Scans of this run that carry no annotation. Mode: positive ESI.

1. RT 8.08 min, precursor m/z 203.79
strong (>30%): 184.9711 185.9933
medium (5-30%): 110.9458 112.0374 126.0168 129.9155 147.9564 158.0753 158.9810 160.1216 161.0923 173.1509 175.0852 176.0312 186.8934 189.1264
weak (<5%): 94.9455 133.1191 134.0590 147.0410 157.0992 162.0021 167.0476 168.0183 187.9185

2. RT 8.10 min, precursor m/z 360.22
strong (>30%): 342.2065 343.0895
medium (5-30%): 262.0880 298.0693 300.1154 302.2255 314.0891 315.2559 316.2277 324.3130 325.0674 341.1832
weak (<5%): 246.1673 274.2758 296.1218 299.1699 328.3289 332.1213

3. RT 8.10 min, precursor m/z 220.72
strong (>30%): 192.0699 202.0133 203.0647
medium (5-30%): 137.0992 174.2013 175.1125 176.0816 177.0502 178.1276 179.0403 191.0352 193.0190 204.0760 205.1927
weak (<5%): 82.9207 146.9616 160.0693 161.0892 162.1645 164.1605 185.1684 190.1356

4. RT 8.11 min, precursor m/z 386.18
strong (>30%): 368.1686
medium (5-30%): 324.3013 340.0674 341.0894 342.0205 350.1098 351.0432 358.2849 369.0800 377.2862
weak (<5%): 298.1235 306.0787 326.1743 354.1198 356.2822

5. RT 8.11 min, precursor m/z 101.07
strong (>30%): 58.9014
medium (5-30%): 84.0222

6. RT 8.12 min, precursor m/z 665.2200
strong (>30%): 647.0801
medium (5-30%): 603.1133 618.8917 620.2576 621.2836 629.1514 634.1301 646.2160 648.0251 655.7319
weak (<5%): 575.2554 586.6001 590.6412 604.2422 611.1066 628.2139 630.2166 631.1655 657.2262

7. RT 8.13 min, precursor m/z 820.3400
strong (>30%): 776.1077 802.2527
medium (5-30%): 487.2887 491.1672 547.5764 726.4415 740.1747 743.9590 766.8173 783.9818 784.8448 785.7831 789.4152 796.8420 799.5789 803.1143 811.0818
weak (<5%): 421.3983 498.3470 573.8022 614.2102 642.7325 675.3017 715.4284 733.4659 758.2678 761.1408 766.0410

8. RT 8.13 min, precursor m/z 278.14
strong (>30%): 260.1365
medium (5-30%): 174.0994 206.1718 218.1310 232.1185 234.1248 236.1130 242.1733 246.1775 250.1902 259.2022 261.0060
weak (<5%): 190.0798 192.2407 204.1296 215.9652 219.1261 220.1712 221.9550 231.1028 235.1920

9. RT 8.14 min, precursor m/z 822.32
strong (>30%): 804.0381
medium (5-30%): 441.0274 564.8065 718.6226 722.1068 733.1350 759.8628 768.2536 768.8949 778.1392 786.0491 792.0641 805.3010
weak (<5%): 519.8068 543.3845 582.2366 682.4105 705.2797 747.3292 750.2159 761.8740 764.1646 777.1833 778.6862 787.2820 790.3613 812.6747 813.7633

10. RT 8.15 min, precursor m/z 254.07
strong (>30%): 147.9818 161.9638 236.0059
medium (5-30%): 87.9363 113.9463 115.9504 129.8991 144.0317 163.9193 169.9921 180.0127 220.0205 235.1407
weak (<5%): 102.0575 146.0028 188.0827 190.0827 194.0921 208.0391 237.1723

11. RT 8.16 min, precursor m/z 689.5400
strong (>30%): 671.1708 672.1320
medium (5-30%): 528.1398 609.4056 627.1177 630.1785 636.2764 643.0278 645.2037 646.4004 653.1510 653.8923 657.7706 659.2932 679.5470 680.2559
weak (<5%): 418.1902 475.2632 489.2242 521.1913 531.4440 541.4121 628.1313 635.2339 644.0004 673.0512

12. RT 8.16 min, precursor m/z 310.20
strong (>30%): 292.0606
medium (5-30%): 192.0712 208.1618 239.2072 248.2519 250.2172 251.1931 264.1375 265.1874 266.1901 274.1743 280.1161 292.9728
weak (<5%): 176.1292 210.1433 222.0355 226.0405 236.1754 246.1259 252.0679 262.0446 268.1590 275.3115 278.1180 282.0640

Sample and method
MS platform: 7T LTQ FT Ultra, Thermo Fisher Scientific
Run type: pooled QC
Method: reverse phase LC, positive ESI, FT-ICR
Data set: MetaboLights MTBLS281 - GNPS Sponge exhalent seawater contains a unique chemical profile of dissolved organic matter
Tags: Coral reef sea water
MassIVE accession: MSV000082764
